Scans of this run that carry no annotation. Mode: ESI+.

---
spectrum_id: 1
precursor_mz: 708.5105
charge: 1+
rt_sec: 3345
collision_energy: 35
MZ: [607.3065, 663.2814, 664.3515]
rel_int: [9, 100, 29]

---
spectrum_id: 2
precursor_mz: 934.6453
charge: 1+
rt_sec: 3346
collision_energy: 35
MZ: [285.3502, 313.3430, 337.3311, 547.3121, 575.3510, 576.0015, 591.4061, 593.6736, 737.5366, 915.9039]
rel_int: [25, 100, 54, 35, 62, 14, 16, 20, 15, 22]

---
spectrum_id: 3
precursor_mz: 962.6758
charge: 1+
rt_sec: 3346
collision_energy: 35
MZ: [313.2983, 337.3214, 575.4448, 593.4843]
rel_int: [66, 41, 100, 6]

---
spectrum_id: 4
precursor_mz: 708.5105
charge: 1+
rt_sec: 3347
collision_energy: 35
MZ: [607.3255, 608.3198, 663.4847, 664.3346]
rel_int: [8, 12, 97, 100]

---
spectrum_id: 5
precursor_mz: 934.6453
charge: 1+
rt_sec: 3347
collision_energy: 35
MZ: [285.3209, 313.3172, 337.2554, 338.3915, 547.3415, 548.3475, 575.2758, 576.7098, 744.5517, 917.5366]
rel_int: [100, 75, 49, 24, 73, 66, 40, 26, 34, 42]

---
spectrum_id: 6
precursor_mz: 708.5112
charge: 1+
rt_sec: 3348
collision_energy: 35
MZ: [607.3293, 608.3711, 663.3463, 664.3295]
rel_int: [9, 3, 100, 30]

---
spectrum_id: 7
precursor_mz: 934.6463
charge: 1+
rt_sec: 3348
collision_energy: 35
MZ: [337.2286, 547.5147, 575.5718, 592.3878, 593.3300, 675.3478, 735.9874, 737.4637, 755.2803, 871.2995]
rel_int: [79, 56, 100, 13, 34, 14, 11, 35, 15, 11]

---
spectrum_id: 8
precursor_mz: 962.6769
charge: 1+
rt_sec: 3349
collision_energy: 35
MZ: [313.3368, 337.2789, 575.4194, 593.4625]
rel_int: [67, 42, 100, 7]

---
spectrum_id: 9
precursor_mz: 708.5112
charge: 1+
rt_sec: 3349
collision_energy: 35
MZ: [607.2091, 608.3786, 663.3959, 664.2822]
rel_int: [7, 10, 88, 100]

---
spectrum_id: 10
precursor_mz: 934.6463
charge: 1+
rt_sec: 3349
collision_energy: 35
MZ: [285.2801, 313.3265, 314.3522, 337.4068, 547.4216, 548.5782, 575.6395, 576.5571, 593.4687, 872.4011]
rel_int: [63, 100, 37, 84, 65, 38, 59, 48, 75, 42]

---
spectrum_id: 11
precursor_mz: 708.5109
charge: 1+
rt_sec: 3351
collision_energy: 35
MZ: [607.2549, 608.3447, 663.2860, 664.3231]
rel_int: [10, 3, 100, 29]

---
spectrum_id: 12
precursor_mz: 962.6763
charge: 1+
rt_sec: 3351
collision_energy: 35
MZ: [313.2825, 337.3610, 575.4256, 593.3165]
rel_int: [65, 38, 100, 8]

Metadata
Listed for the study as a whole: Physcomitrium patens, blank sample
Mass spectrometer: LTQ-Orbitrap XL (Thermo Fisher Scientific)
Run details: tissue: gametophore; organism: Physcomitrium patens; strain: Gransden; treatment: 34S treatment
Data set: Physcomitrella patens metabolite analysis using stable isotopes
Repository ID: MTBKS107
